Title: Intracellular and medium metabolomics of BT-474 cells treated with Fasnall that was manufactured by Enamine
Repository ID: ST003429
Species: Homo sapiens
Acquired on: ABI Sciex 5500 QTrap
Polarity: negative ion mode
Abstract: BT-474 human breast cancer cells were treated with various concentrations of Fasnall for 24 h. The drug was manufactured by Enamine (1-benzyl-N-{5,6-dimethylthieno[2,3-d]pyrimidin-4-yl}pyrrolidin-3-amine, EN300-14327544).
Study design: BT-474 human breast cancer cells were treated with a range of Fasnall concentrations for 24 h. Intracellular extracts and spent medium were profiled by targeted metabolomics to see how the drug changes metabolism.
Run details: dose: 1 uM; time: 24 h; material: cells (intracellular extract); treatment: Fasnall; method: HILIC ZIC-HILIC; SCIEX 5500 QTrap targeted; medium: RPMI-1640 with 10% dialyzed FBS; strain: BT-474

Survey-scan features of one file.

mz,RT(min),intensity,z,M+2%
408.011,7.23,1.6e3,-,-
78.960,7.25,4.3e3,-,-
115.004,7.36,3.0e6,-,-
115.004,7.45,7.0e6,-,-
71.014,7.45,3.1e6,-,-
71.014,7.47,7.2e5,-,-
408.011,7.54,1.3e3,-,-
408.011,7.58,2.0e3,-,-
78.960,7.58,1.2e3,-,-
78.960,7.82,1.5e3,-,-
78.960,7.88,2.1e3,-,-
408.011,7.95,6.9e3,-,-
87.009,7.97,8.5e3,-,-
408.011,7.97,6.3e3,-,-
426.020,7.97,3.1e3,-,-
78.960,8.04,1.5e3,-,-
78.960,8.34,1.1e3,-,-
87.009,8.74,4.8e3,-,-
173.009,8.75,6.8e5,-,-
111.009,8.77,7.1e6,-,-
78.960,8.90,1.6e3,-,-
78.960,9.11,1.2e3,-,-
78.960,9.39,8.6e2,-,-
78.960,9.51,1.2e3,-,-
78.960,9.83,1.4e3,-,-
156.078,12.81,1.5e5,-,-
131.083,12.83,2.3e6,-,-
